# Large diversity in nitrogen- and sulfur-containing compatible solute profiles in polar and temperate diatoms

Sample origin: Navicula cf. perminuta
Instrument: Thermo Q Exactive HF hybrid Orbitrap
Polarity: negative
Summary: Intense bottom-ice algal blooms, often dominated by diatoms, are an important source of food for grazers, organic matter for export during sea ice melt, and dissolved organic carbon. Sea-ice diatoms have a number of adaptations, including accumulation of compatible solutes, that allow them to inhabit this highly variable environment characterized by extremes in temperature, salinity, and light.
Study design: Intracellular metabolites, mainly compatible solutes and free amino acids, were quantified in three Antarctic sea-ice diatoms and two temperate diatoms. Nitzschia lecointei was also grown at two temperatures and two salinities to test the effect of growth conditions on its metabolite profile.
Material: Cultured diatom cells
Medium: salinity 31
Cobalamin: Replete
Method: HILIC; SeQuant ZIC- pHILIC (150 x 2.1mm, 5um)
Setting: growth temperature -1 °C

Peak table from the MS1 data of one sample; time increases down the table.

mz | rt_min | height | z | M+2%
87.019 | 12.49 | 1.4e5 | - | -
122.967 | 12.49 | 1.1e5 | - | -
174.954 | 12.49 | 1.0e5 | - | -
154.947 | 12.50 | 4.2e5 | - | -
156.942 | 12.52 | 2.4e5 | - | -
60.978 | 12.52 | 2.1e5 | - | -
173.957 | 12.52 | 1.2e5 | - | -
300.050 | 12.54 | 2.4e5 | - | -
504.166 | 12.54 | 1.4e5 | - | -
188.939 | 12.54 | 1.0e5 | - | -
171.067 | 12.55 | 6.4e5 | - | -
122.035 | 12.55 | 6.1e5 | - | -
186.078 | 12.55 | 5.3e5 | - | -
189.078 | 12.55 | 4.9e5 | - | -
95.024 | 12.55 | 4.4e5 | - | -
147.067 | 12.55 | 4.3e5 | - | -
66.009 | 12.55 | 4.3e5 | - | -
110.035 | 12.55 | 4.2e5 | - | -
162.067 | 12.55 | 4.0e5 | - | -
146.072 | 12.55 | 3.9e5 | - | -
202.073 | 12.55 | 3.1e5 | - | -
61.027 | 12.55 | 3.1e5 | - | -
172.062 | 12.55 | 3.0e5 | - | -
65.997 | 12.55 | 3.0e5 | - | -
111.055 | 12.55 | 2.9e5 | - | -
108.019 | 12.55 | 2.9e5 | - | -
198.078 | 12.55 | 2.9e5 | - | -
97.040 | 12.55 | 2.7e5 | - | -
121.040 | 12.55 | 2.7e5 | - | -
177.078 | 12.55 | 2.6e5 | - | -
149.046 | 12.55 | 2.5e5 | - | -
187.062 | 12.55 | 2.4e5 | - | -
161.045 | 12.55 | 2.4e5 | - | -
190.073 | 12.55 | 2.1e5 | - | -
96.056 | 12.55 | 1.8e5 | - | -
111.019 | 12.55 | 1.7e5 | - | -
163.024 | 12.55 | 1.3e5 | - | -
216.089 | 12.55 | 1.3e5 | - | -
82.040 | 12.57 | 5.7e5 | - | -
124.051 | 12.57 | 3.2e5 | - | -
61.005 | 12.57 | 2.4e5 | - | -
150.066 | 12.58 | 4.5e5 | - | -
278.118 | 12.58 | 1.5e5 | - | -
148.952 | 12.58 | 9.8e4 | - | -
60.869 | 12.60 | 5.3e5 | - | -
486.188 | 12.60 | 3.1e5 | - | -
103.003 | 12.60 | 2.9e5 | - | -
389.127 | 12.60 | 2.8e5 | - | -
114.935 | 12.60 | 2.3e5 | - | -
61.017 | 12.60 | 2.3e5 | - | -
134.016 | 12.60 | 2.2e5 | - | -
415.142 | 12.60 | 1.7e5 | - | -
64.000 | 12.60 | 1.5e5 | - | -
225.089 | 12.60 | 1.5e5 | - | -
61.036 | 12.62 | 2.8e5 | - | -
397.114 | 12.62 | 1.8e5 | - | -
164.035 | 12.62 | 1.0e5 | - | -
355.154 | 12.63 | 1.9e5 | - | -
471.086 | 12.63 | 1.4e5 | - | -
707.307 | 12.63 | 1.2e5 | - | -
375.132 | 12.65 | 6.2e5 | - | -
90.009 | 12.65 | 3.8e5 | - | -
487.171 | 12.65 | 2.4e5 | - | -
261.073 | 12.66 | 1.8e5 | - | -
111.019 | 12.68 | 1.7e5 | - | -
93.008 | 12.68 | 1.2e5 | - | -
89.023 | 12.70 | 2.2e5 | - | -
116.933 | 12.70 | 1.5e5 | - | -
108.056 | 12.73 | 1.2e5 | - | -
65.997 | 12.74 | 1.9e5 | - | -
101.060 | 12.74 | 1.3e5 | - | -
72.992 | 12.74 | 1.3e5 | - | -
138.019 | 12.74 | 1.0e5 | - | -
122.967 | 12.76 | 2.1e5 | - | -
188.939 | 12.76 | 1.4e5 | - | -
134.046 | 12.77 | 4.2e5 | - | -
80.011 | 12.77 | 1.7e5 | - | -
138.066 | 12.79 | 2.7e5 | - | -
222.915 | 12.79 | 2.2e5 | - | -
84.008 | 12.79 | 1.8e5 | - | -
160.051 | 12.79 | 1.6e5 | - | -
134.072 | 12.79 | 1.4e5 | - | -
190.073 | 12.79 | 1.4e5 | - | -
165.078 | 12.79 | 1.0e5 | - | -
100.985 | 12.82 | 2.7e5 | - | -
60.979 | 12.82 | 1.8e5 | - | -
162.959 | 12.82 | 1.7e5 | - | -
129.018 | 12.83 | 1.5e5 | - | -
61.115 | 12.87 | 6.3e5 | - | -
60.869 | 12.87 | 6.1e5 | - | -
61.027 | 12.87 | 2.8e5 | - | -
61.017 | 12.87 | 2.4e5 | - | -
114.935 | 12.87 | 2.2e5 | - | -
194.005 | 12.87 | 8.1e4 | - | -
167.997 | 12.88 | 6.4e5 | - | -
102.055 | 12.88 | 4.8e5 | - | -
133.059 | 12.88 | 1.4e5 | - | -
137.035 | 12.88 | 1.1e5 | - | -
415.146 | 12.89 | 4.2e5 | - | -
60.974 | 12.89 | 1.5e5 | - | -
